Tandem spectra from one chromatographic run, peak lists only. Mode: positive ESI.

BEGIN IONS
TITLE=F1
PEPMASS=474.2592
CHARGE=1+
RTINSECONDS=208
168.102 139
180.102 999
181.106 124
293.186 54
305.187 43
END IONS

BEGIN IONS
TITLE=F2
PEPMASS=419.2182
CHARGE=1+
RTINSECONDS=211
83.086 43
126.092 87
168.102 54
180.102 999
181.106 104
278.103 76
294.136 74
295.144 254
END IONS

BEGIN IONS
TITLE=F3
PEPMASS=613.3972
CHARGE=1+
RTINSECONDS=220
122.097 63
126.092 40
180.102 999
181.106 188
182.118 287
247.181 54
303.170 51
305.188 50
307.202 194
308.205 42
END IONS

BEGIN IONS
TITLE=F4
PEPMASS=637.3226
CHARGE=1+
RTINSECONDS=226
124.076 50
168.066 44
180.102 999
181.106 111
303.171 261
304.174 47
345.145 41
347.161 200
348.164 46
END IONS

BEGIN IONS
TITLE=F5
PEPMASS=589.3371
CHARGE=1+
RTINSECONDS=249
148.074 305
180.102 126
202.084 999
203.087 116
285.157 90
299.140 53
301.155 150
303.171 62
327.168 329
328.172 63
END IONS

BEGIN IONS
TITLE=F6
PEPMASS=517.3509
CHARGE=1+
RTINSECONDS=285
69.070 56
71.049 42
81.070 113
91.887 38
93.070 86
95.086 41
107.086 75
109.065 37
109.101 94
121.102 84
136.113 51
145.102 51
159.117 48
160.076 54
161.133 40
163.148 52
177.127 42
191.106 43
229.134 82
266.336 37
394.251 41
517.351 999
END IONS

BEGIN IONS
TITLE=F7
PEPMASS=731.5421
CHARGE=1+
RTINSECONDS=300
339.251 219
340.254 110
377.267 999
377.291 46
378.270 261
END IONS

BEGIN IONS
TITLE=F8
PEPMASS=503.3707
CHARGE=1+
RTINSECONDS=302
67.055 66
81.070 119
86.097 57
93.070 83
95.086 96
105.070 64
109.102 82
119.086 67
121.102 59
133.102 60
135.117 122
145.102 97
149.097 96
149.133 61
184.074 140
197.133 65
211.150 60
278.254 57
435.273 116
437.265 90
485.359 160
503.371 999
END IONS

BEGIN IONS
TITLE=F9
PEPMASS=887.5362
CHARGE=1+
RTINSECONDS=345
70.020 49
90.977 334
91.888 59
117.926 49
136.940 52
137.937 42
309.866 50
311.036 44
329.758 56
393.413 49
421.269 999
422.273 247
490.161 54
761.491 57
END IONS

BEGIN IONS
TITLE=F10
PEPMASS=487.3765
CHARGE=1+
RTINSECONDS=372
60.943 48
67.055 86
75.891 53
80.948 91
81.070 78
90.977 118
91.888 64
95.086 92
112.861 59
141.978 63
143.157 64
197.094 68
201.164 67
216.923 105
226.951 71
239.245 75
263.989 54
302.791 61
361.271 73
408.228 62
419.254 193
487.376 999
END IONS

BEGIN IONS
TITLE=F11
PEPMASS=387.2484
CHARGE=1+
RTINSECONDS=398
104.993 592
327.227 999
328.231 239
387.248 409
END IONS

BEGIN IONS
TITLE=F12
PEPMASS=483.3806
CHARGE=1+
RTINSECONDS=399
62.982 39
89.060 41
89.971 34
100.940 30
141.971 35
177.154 32
223.939 30
244.728 37
260.780 35
349.213 51
376.136 39
383.292 40
399.322 44
407.086 32
453.370 59
470.566 39
483.381 999
END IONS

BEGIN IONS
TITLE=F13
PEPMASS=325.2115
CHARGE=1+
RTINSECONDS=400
57.070 40
63.068 30
69.070 47
71.086 60
81.070 79
95.086 91
103.010 34
107.086 41
109.101 52
121.101 49
225.084 36
253.175 37
276.146 37
297.166 40
325.212 999
END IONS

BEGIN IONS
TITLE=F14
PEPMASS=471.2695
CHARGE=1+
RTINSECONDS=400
64.978 149
90.977 68
200.953 168
403.282 999
404.286 299
END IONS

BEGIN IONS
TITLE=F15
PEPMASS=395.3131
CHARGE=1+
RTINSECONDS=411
52.965 52
57.070 69
67.090 61
69.070 94
81.070 126
93.070 72
95.086 147
103.894 57
109.102 120
121.102 72
130.842 61
133.101 74
135.117 133
146.093 55
147.117 156
175.225 64
189.164 109
203.179 62
246.885 65
343.318 70
362.082 70
395.314 999
END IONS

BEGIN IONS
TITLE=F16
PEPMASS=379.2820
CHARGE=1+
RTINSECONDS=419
62.060 60
68.030 27
69.070 49
83.058 33
89.060 40
90.877 36
90.977 35
95.086 45
99.055 81
102.068 29
104.976 33
125.021 91
264.327 31
338.183 37
370.670 36
379.282 999
END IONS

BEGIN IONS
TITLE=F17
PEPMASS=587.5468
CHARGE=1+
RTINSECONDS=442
271.145 50
299.139 996
300.143 232
301.155 999
302.158 207
385.287 43
587.548 285
END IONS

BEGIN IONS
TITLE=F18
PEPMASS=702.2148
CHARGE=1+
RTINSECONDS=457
73.047 891
90.977 367
91.058 613
149.045 240
158.964 368
167.055 153
223.064 583
225.044 281
226.952 999
281.051 170
285.010 420
299.062 356
341.018 92
355.070 638
356.072 227
357.067 97
359.029 275
360.030 127
362.927 89
371.102 163
372.102 105
429.088 149
END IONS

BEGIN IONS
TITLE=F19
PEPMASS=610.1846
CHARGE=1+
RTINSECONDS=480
73.047 679
91.057 600
149.045 282
167.056 200
221.085 302
222.086 49
225.043 51
239.095 381
240.097 42
268.979 70
281.052 117
282.280 62
285.010 530
286.010 88
299.062 335
300.062 69
310.311 102
355.070 999
355.091 60
356.071 295
357.069 110
415.036 69
END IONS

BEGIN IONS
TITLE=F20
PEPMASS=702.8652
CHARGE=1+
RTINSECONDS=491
90.977 453
158.964 552
226.952 999
227.955 69
294.940 50
362.926 141
END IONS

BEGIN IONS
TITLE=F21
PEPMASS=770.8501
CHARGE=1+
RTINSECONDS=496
90.977 534
158.964 590
226.952 999
362.927 99
END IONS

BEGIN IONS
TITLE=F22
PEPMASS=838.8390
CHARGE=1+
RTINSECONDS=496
90.977 428
158.964 552
226.952 999
294.939 45
362.927 167
430.914 99
END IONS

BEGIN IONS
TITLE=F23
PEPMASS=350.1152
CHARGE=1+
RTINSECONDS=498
227.035 68
229.015 42
268.062 999
269.066 124
270.060 336
309.089 363
310.092 53
311.087 136
END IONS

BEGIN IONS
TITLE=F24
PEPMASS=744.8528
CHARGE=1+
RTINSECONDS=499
64.978 579
90.977 98
158.964 64
200.953 999
226.952 70
336.927 211
END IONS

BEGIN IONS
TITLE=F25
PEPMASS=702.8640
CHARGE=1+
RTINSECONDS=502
64.978 203
74.902 44
85.913 46
90.977 715
158.964 716
188.871 50
208.999 51
226.952 999
227.954 57
239.936 51
353.026 46
362.927 179
598.199 50
630.795 53
649.294 58
END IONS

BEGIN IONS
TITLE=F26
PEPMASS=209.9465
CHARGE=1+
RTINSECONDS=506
64.016 617
64.978 999
84.960 59
90.977 148
117.960 63
146.030 88
151.039 53
END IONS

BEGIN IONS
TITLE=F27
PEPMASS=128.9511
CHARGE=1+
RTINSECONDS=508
77.999 463
86.007 63
87.004 999
111.969 51
113.964 723
END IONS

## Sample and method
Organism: Homo sapiens
Mass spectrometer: Q Exactive
Material: feces
Treatment: omnivore diet
Method: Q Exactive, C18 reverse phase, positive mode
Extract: methanol-water (1:1)
Material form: lyophilized
Data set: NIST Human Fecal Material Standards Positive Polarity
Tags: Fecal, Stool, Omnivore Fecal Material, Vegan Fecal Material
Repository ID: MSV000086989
